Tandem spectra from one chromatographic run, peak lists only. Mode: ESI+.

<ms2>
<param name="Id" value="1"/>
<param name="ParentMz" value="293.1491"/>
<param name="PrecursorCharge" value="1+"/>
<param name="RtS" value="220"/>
<mz_values>136.0760 138.0912 163.0868 173.0964 187.1120 202.1231 229.1228 232.1336 233.1317 247.0987 247.1069 247.1430 248.1283 261.1230 275.1015 275.1386 276.1225 293.1507</mz_values>
<intensity_values>5.0 3.6 4.4 2.6 2.8 2.7 2.6 2.5 4.4 2.6 2.7 3.6 7.2 12.3 4.5 15.9 6.7 100.0</intensity_values>
</ms2>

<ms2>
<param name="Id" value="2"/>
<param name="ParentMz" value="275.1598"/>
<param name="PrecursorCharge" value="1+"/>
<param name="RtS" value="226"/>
<mz_values>84.0446 86.0965 130.0500 142.0502 146.1177 161.1331 169.0860 184.1337 198.1127 212.1281 214.1230 247.1443 257.1291 258.1116 258.1341</mz_values>
<intensity_values>25.0 100.0 8.7 2.6 79.6 4.1 3.2 6.0 6.4 8.2 3.9 2.2 12.7 8.1 12.5</intensity_values>
</ms2>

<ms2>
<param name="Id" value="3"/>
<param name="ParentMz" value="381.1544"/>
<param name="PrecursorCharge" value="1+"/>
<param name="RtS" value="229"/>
<mz_values>157.1011 185.0957 215.1066 229.1220 243.1009 257.1163 271.0952 289.1107 299.1277 317.1042 317.1382 327.1226 335.1106 335.1542 345.1364 349.1390 363.1124 363.1552</mz_values>
<intensity_values>42.2 45.4 49.7 45.2 54.8 48.2 56.5 54.0 71.6 62.8 67.1 41.7 53.4 44.5 64.8 51.3 68.2 100.0</intensity_values>
</ms2>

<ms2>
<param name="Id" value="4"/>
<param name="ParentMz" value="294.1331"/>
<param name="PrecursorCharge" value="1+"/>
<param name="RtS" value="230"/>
<mz_values>160.0755 174.0915 188.0704 188.1071 189.0784 202.0862 220.1335 230.0813 234.1124 244.0967 248.0924 248.1276 262.1071 276.0873 276.1231 276.1599 276.1960 294.1333</mz_values>
<intensity_values>5.0 7.6 2.9 2.4 4.2 12.0 2.2 5.8 9.8 2.5 2.1 5.0 100.0 3.9 11.8 3.8 2.9 66.5</intensity_values>
</ms2>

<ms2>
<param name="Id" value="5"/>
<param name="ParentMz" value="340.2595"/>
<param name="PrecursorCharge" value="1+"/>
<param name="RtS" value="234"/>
<mz_values>83.0856 100.1121 114.0914 117.1387 126.0915 196.1696 209.1648 210.1494 213.1963 223.1448 226.1915 262.1052 294.1339 304.1185 322.1295 322.1725 322.2487 340.2594</mz_values>
<intensity_values>2.4 33.0 7.5 2.5 3.5 11.2 8.8 4.5 33.2 3.5 7.8 2.9 2.9 3.3 8.1 2.9 72.5 100.0</intensity_values>
</ms2>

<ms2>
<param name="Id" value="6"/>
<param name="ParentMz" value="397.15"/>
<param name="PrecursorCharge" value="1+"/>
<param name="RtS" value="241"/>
<mz_values>215.1068 227.1071 245.1159 269.1167 273.1121 287.0930 287.1275 297.1112 301.1078 315.1221 333.0973 333.1341 337.1364 343.1176 361.1294 365.1330 379.1435 397.1507</mz_values>
<intensity_values>34.7 38.3 35.3 47.4 58.7 34.4 74.1 46.2 40.2 77.1 38.8 87.7 33.6 51.9 69.5 49.5 92.7 100.0</intensity_values>
</ms2>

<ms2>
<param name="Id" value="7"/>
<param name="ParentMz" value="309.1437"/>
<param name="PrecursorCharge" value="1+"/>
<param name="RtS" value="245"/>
<mz_values>84.0445 120.0808 121.0648 163.0755 180.1018 186.0908 189.0904 203.1057 231.0984 232.0968 245.1161 246.1117 263.1300 273.1132 277.1176 291.1299 292.1176 309.1428</mz_values>
<intensity_values>15.2 100.0 8.0 7.3 56.6 8.3 5.4 6.3 5.0 6.2 8.2 6.5 6.2 5.5 11.4 15.9 15.4 33.4</intensity_values>
</ms2>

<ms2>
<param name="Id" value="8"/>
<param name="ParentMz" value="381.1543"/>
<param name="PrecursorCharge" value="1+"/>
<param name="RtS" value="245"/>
<mz_values>173.0965 201.0913 215.1064 229.1207 243.1013 257.1168 271.0984 271.1316 289.1086 299.1273 317.1028 317.1396 335.1140 335.1449 345.1355 349.1391 363.1107 363.1488</mz_values>
<intensity_values>38.8 39.6 44.7 37.2 48.6 46.6 36.3 54.2 44.8 63.2 64.2 93.8 49.3 45.3 76.7 51.2 50.8 100.0</intensity_values>
</ms2>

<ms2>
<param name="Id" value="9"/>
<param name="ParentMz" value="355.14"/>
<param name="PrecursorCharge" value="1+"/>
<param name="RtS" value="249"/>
<mz_values>159.1163 161.0958 173.0956 189.0909 203.1063 217.0865 217.1221 231.1016 245.1163 249.1104 259.0953 273.1121 277.1085 291.1225 309.1349 319.1178 337.1306 355.1425</mz_values>
<intensity_values>42.0 40.1 40.5 46.0 65.0 44.4 40.2 70.3 56.5 39.7 42.7 68.0 40.7 79.2 50.7 83.9 100.0 59.3</intensity_values>
</ms2>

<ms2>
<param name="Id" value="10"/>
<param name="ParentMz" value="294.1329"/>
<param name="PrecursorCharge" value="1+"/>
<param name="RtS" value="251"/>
<mz_values>128.0818 138.0912 139.0389 150.0914 202.1221 220.0971 230.1174 230.1537 234.1116 248.1276 248.2004 258.1120 262.1075 276.0894 276.1224 276.1581 276.1948 294.1332</mz_values>
<intensity_values>8.5 15.6 9.7 50.6 10.5 5.1 16.7 4.6 7.9 10.5 4.5 58.6 8.1 5.7 100.0 10.6 5.2 65.8</intensity_values>
</ms2>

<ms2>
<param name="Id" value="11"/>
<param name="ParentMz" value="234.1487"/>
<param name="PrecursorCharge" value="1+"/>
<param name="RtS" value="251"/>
<mz_values>117.0698 143.0855 160.1121 202.1227 216.1383 219.1265 234.1486</mz_values>
<intensity_values>9.3 3.7 100.0 3.5 2.2 2.3 100.0</intensity_values>
</ms2>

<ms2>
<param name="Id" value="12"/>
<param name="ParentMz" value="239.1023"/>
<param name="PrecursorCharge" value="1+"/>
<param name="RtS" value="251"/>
<mz_values>133.0761 133.1009 147.0554 147.0802 161.0710 161.0962 175.1116 179.0824 179.1041 180.0893 189.0661 193.0993 203.1057 207.0769 207.1127 221.0927 221.1178 239.1028</mz_values>
<intensity_values>2.3 2.8 2.1 2.3 25.6 2.3 3.7 6.9 3.7 4.0 4.8 5.7 2.5 11.4 12.3 9.7 3.4 100.0</intensity_values>
</ms2>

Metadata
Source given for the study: environmental samples
Instrument: Q Exactive
Preparation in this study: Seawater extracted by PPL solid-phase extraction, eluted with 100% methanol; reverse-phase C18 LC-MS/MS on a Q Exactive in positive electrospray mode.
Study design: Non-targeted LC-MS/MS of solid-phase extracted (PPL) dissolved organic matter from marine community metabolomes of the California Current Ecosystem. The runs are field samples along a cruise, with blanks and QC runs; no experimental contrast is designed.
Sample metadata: method: C18 reverse phase, positive ESI, Q Exactive; extract: PPL solid-phase extraction, methanol elution; material: seawater dissolved organic matter; latitude and longitude as deposited: 34.85 N, 121.60 W
Data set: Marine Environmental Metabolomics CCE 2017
